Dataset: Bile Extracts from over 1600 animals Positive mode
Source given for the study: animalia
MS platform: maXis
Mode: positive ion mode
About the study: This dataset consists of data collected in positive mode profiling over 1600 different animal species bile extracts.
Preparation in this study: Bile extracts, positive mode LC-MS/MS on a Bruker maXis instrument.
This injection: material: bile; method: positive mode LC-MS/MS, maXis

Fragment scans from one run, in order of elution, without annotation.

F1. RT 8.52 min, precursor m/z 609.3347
```
m/z: 149.127 h: 3
m/z: 182.017 h: 3
m/z: 200.952 h: 34
m/z: 219.164 h: 3
m/z: 247.100 h: 3
m/z: 255.234 h: 8
m/z: 283.261 h: 40
m/z: 284.248 h: 6
m/z: 366.724 h: 3
m/z: 470.297 h: 3
m/z: 606.411 h: 3
m/z: 607.321 h: 4
m/z: 609.341 h: 100
```

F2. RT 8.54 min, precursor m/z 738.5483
```
m/z: 107.091 h: 3
m/z: 109.102 h: 5
m/z: 113.099 h: 3
m/z: 120.963 h: 4
m/z: 135.003 h: 4
m/z: 136.123 h: 3
m/z: 146.980 h: 3
m/z: 151.146 h: 5
m/z: 163.953 h: 3
m/z: 164.007 h: 21
m/z: 165.053 h: 3
m/z: 184.074 h: 27
m/z: 189.160 h: 3
m/z: 193.110 h: 3
m/z: 198.112 h: 3
m/z: 208.168 h: 3
m/z: 215.157 h: 3
m/z: 216.921 h: 11
m/z: 226.950 h: 3
m/z: 270.990 h: 3
m/z: 306.282 h: 11
m/z: 307.289 h: 3
m/z: 335.223 h: 3
m/z: 337.276 h: 3
m/z: 559.503 h: 3
m/z: 575.503 h: 4
m/z: 597.463 h: 3
m/z: 599.502 h: 3
m/z: 601.514 h: 12
m/z: 664.491 h: 3
m/z: 671.459 h: 4
m/z: 695.479 h: 4
m/z: 735.491 h: 3
m/z: 736.486 h: 3
m/z: 736.623 h: 3
m/z: 738.553 h: 100
```

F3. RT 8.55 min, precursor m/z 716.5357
```
m/z: 109.081 h: 7
m/z: 125.133 h: 3
m/z: 151.154 h: 4
m/z: 184.073 h: 43
m/z: 200.951 h: 6
m/z: 216.920 h: 5
m/z: 226.946 h: 4
m/z: 239.242 h: 4
m/z: 252.269 h: 30
m/z: 253.217 h: 4
m/z: 263.234 h: 5
m/z: 264.263 h: 100
m/z: 265.273 h: 19
m/z: 276.168 h: 3
m/z: 282.257 h: 8
m/z: 282.278 h: 15
m/z: 283.289 h: 6
m/z: 306.283 h: 5
m/z: 310.931 h: 7
m/z: 339.273 h: 4
m/z: 360.322 h: 5
m/z: 362.939 h: 4
m/z: 441.287 h: 4
m/z: 518.500 h: 17
m/z: 519.492 h: 10
m/z: 520.526 h: 6
m/z: 521.492 h: 4
m/z: 536.500 h: 11
m/z: 575.416 h: 6
m/z: 575.473 h: 14
m/z: 575.512 h: 26
m/z: 576.459 h: 4
m/z: 576.509 h: 15
m/z: 577.494 h: 13
m/z: 714.545 h: 4
m/z: 714.636 h: 4
```

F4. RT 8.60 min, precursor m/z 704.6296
```
m/z: 97.080 h: 4
m/z: 125.005 h: 7
m/z: 136.006 h: 4
m/z: 143.069 h: 4
m/z: 149.114 h: 4
m/z: 158.964 h: 9
m/z: 175.142 h: 5
m/z: 184.071 h: 84
m/z: 185.075 h: 11
m/z: 187.159 h: 5
m/z: 200.951 h: 5
m/z: 215.111 h: 4
m/z: 216.920 h: 6
m/z: 217.201 h: 5
m/z: 226.952 h: 39
m/z: 268.269 h: 4
m/z: 268.302 h: 8
m/z: 275.108 h: 4
m/z: 294.930 h: 4
m/z: 308.008 h: 4
m/z: 362.923 h: 4
m/z: 366.794 h: 4
m/z: 393.289 h: 4
m/z: 395.234 h: 4
m/z: 436.353 h: 14
m/z: 436.866 h: 6
m/z: 438.377 h: 5
m/z: 442.317 h: 4
m/z: 650.423 h: 4
m/z: 674.629 h: 8
m/z: 675.671 h: 5
m/z: 676.628 h: 7
m/z: 701.448 h: 4
m/z: 702.496 h: 5
m/z: 702.607 h: 12
m/z: 704.629 h: 100
```

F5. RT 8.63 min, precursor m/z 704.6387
```
m/z: 97.101 h: 5
m/z: 109.099 h: 7
m/z: 125.000 h: 4
m/z: 158.966 h: 6
m/z: 172.113 h: 5
m/z: 184.024 h: 6
m/z: 184.073 h: 100
m/z: 185.076 h: 9
m/z: 200.945 h: 5
m/z: 218.917 h: 5
m/z: 223.064 h: 10
m/z: 225.037 h: 6
m/z: 226.949 h: 18
m/z: 258.148 h: 5
m/z: 268.269 h: 5
m/z: 268.303 h: 6
m/z: 277.222 h: 6
m/z: 299.059 h: 7
m/z: 307.223 h: 5
m/z: 311.259 h: 5
m/z: 313.283 h: 5
m/z: 355.042 h: 6
m/z: 355.072 h: 14
m/z: 359.025 h: 8
m/z: 360.329 h: 5
m/z: 362.938 h: 5
m/z: 368.884 h: 5
m/z: 376.826 h: 5
m/z: 436.346 h: 13
m/z: 438.294 h: 5
m/z: 438.391 h: 8
m/z: 674.593 h: 7
m/z: 674.630 h: 9
m/z: 675.625 h: 6
m/z: 702.542 h: 5
m/z: 702.607 h: 7
```

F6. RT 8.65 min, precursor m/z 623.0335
```
m/z: 125.990 h: 9
m/z: 158.966 h: 5
m/z: 168.004 h: 5
m/z: 216.927 h: 6
m/z: 226.951 h: 8
m/z: 274.934 h: 7
m/z: 289.955 h: 5
m/z: 290.916 h: 6
m/z: 290.937 h: 8
m/z: 291.943 h: 11
m/z: 311.952 h: 6
m/z: 329.963 h: 5
m/z: 331.947 h: 19
m/z: 332.942 h: 5
m/z: 333.947 h: 8
m/z: 349.967 h: 7
m/z: 351.957 h: 15
m/z: 353.964 h: 5
m/z: 354.915 h: 6
m/z: 373.969 h: 7
m/z: 393.966 h: 31
m/z: 395.961 h: 6
m/z: 413.980 h: 20
m/z: 415.936 h: 5
m/z: 415.973 h: 11
m/z: 416.956 h: 5
m/z: 455.990 h: 18
m/z: 457.978 h: 10
m/z: 475.994 h: 24
m/z: 477.994 h: 45
m/z: 478.950 h: 5
m/z: 539.892 h: 6
m/z: 540.009 h: 100
m/z: 541.006 h: 11
m/z: 558.022 h: 36
m/z: 623.033 h: 86
```

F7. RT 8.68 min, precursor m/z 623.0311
```
m/z: 125.989 h: 5
m/z: 204.978 h: 4
m/z: 216.924 h: 7
m/z: 247.933 h: 7
m/z: 266.925 h: 5
m/z: 269.939 h: 11
m/z: 274.934 h: 5
m/z: 287.950 h: 7
m/z: 289.948 h: 9
m/z: 290.925 h: 7
m/z: 291.938 h: 8
m/z: 309.943 h: 5
m/z: 329.965 h: 6
m/z: 331.950 h: 16
m/z: 333.953 h: 6
m/z: 334.940 h: 5
m/z: 351.951 h: 9
m/z: 352.881 h: 6
m/z: 353.949 h: 6
m/z: 373.963 h: 8
m/z: 393.974 h: 24
m/z: 394.958 h: 5
m/z: 413.978 h: 21
m/z: 415.976 h: 16
m/z: 416.962 h: 6
m/z: 455.987 h: 20
m/z: 457.979 h: 9
m/z: 475.992 h: 22
m/z: 477.003 h: 5
m/z: 477.986 h: 42
m/z: 478.967 h: 5
m/z: 539.890 h: 8
m/z: 540.004 h: 100
m/z: 541.002 h: 12
m/z: 558.020 h: 34
m/z: 623.027 h: 85
```

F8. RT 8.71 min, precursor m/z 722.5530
```
m/z: 133.102 h: 4
m/z: 151.074 h: 3
m/z: 151.109 h: 3
m/z: 161.064 h: 3
m/z: 164.009 h: 3
m/z: 184.073 h: 41
m/z: 185.055 h: 3
m/z: 192.175 h: 3
m/z: 200.952 h: 8
m/z: 206.896 h: 3
m/z: 208.894 h: 3
m/z: 216.929 h: 6
m/z: 254.277 h: 2
m/z: 282.271 h: 3
m/z: 309.307 h: 3
m/z: 352.870 h: 2
m/z: 384.853 h: 3
m/z: 393.304 h: 3
m/z: 397.375 h: 4
m/z: 433.331 h: 3
m/z: 467.200 h: 2
m/z: 578.534 h: 6
m/z: 685.440 h: 3
m/z: 704.560 h: 3
m/z: 719.488 h: 3
m/z: 719.617 h: 4
m/z: 720.503 h: 4
m/z: 720.617 h: 4
m/z: 720.669 h: 8
m/z: 722.554 h: 100
```

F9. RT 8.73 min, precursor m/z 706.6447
```
m/z: 122.097 h: 5
m/z: 133.101 h: 4
m/z: 145.099 h: 5
m/z: 149.137 h: 5
m/z: 150.047 h: 3
m/z: 184.073 h: 36
m/z: 189.167 h: 4
m/z: 200.950 h: 6
m/z: 202.158 h: 3
m/z: 216.927 h: 11
m/z: 218.900 h: 3
m/z: 226.952 h: 13
m/z: 232.913 h: 6
m/z: 240.868 h: 3
m/z: 243.199 h: 3
m/z: 268.298 h: 8
m/z: 295.153 h: 3
m/z: 374.830 h: 3
m/z: 397.346 h: 3
m/z: 403.356 h: 3
m/z: 419.334 h: 4
m/z: 436.365 h: 7
m/z: 438.364 h: 16
m/z: 439.387 h: 4
m/z: 636.413 h: 5
m/z: 648.461 h: 4
m/z: 674.607 h: 13
m/z: 675.635 h: 5
m/z: 676.625 h: 10
m/z: 677.651 h: 6
m/z: 703.554 h: 6
m/z: 704.357 h: 5
m/z: 704.495 h: 8
m/z: 704.544 h: 17
m/z: 704.634 h: 100
m/z: 706.649 h: 97
```

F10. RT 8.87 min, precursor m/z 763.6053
```
m/z: 125.001 h: 2
m/z: 142.039 h: 2
m/z: 158.968 h: 8
m/z: 167.978 h: 3
m/z: 174.883 h: 3
m/z: 175.028 h: 4
m/z: 184.071 h: 100
m/z: 185.044 h: 5
m/z: 185.070 h: 17
m/z: 186.066 h: 3
m/z: 200.953 h: 3
m/z: 216.928 h: 13
m/z: 218.922 h: 6
m/z: 226.955 h: 19
m/z: 232.200 h: 2
m/z: 241.057 h: 2
m/z: 241.076 h: 3
m/z: 254.819 h: 2
m/z: 266.068 h: 2
m/z: 294.950 h: 3
m/z: 302.000 h: 3
m/z: 352.904 h: 5
m/z: 357.208 h: 2
m/z: 365.220 h: 7
m/z: 367.242 h: 53
m/z: 368.247 h: 15
m/z: 421.292 h: 2
m/z: 457.226 h: 6
m/z: 458.228 h: 2
m/z: 602.534 h: 4
m/z: 623.511 h: 3
m/z: 625.468 h: 3
m/z: 629.444 h: 3
m/z: 760.526 h: 5
m/z: 760.579 h: 3
m/z: 761.589 h: 6
```

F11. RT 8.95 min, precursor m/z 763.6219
```
m/z: 121.105 h: 5
m/z: 128.069 h: 2
m/z: 164.009 h: 2
m/z: 184.072 h: 63
m/z: 185.078 h: 9
m/z: 186.072 h: 4
m/z: 195.098 h: 3
m/z: 200.957 h: 4
m/z: 208.894 h: 3
m/z: 216.921 h: 6
m/z: 226.948 h: 17
m/z: 232.918 h: 3
m/z: 240.859 h: 2
m/z: 311.021 h: 3
m/z: 337.231 h: 3
m/z: 339.230 h: 2
m/z: 352.874 h: 2
m/z: 365.223 h: 5
m/z: 367.133 h: 2
m/z: 367.244 h: 100
m/z: 368.243 h: 21
m/z: 369.247 h: 4
m/z: 395.273 h: 2
m/z: 457.235 h: 3
m/z: 466.243 h: 2
m/z: 705.462 h: 2
m/z: 761.580 h: 5
m/z: 763.613 h: 87
```

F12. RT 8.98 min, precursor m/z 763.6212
```
m/z: 184.074 h: 53
m/z: 185.075 h: 5
m/z: 195.100 h: 2
m/z: 216.922 h: 7
m/z: 218.915 h: 4
m/z: 226.948 h: 9
m/z: 331.226 h: 2
m/z: 341.306 h: 2
m/z: 349.238 h: 2
m/z: 354.894 h: 3
m/z: 365.228 h: 5
m/z: 367.245 h: 100
m/z: 368.244 h: 21
m/z: 369.237 h: 3
m/z: 395.284 h: 3
m/z: 397.365 h: 2
m/z: 457.240 h: 2
m/z: 761.573 h: 3
m/z: 761.612 h: 4
m/z: 761.669 h: 2
m/z: 763.625 h: 85
```
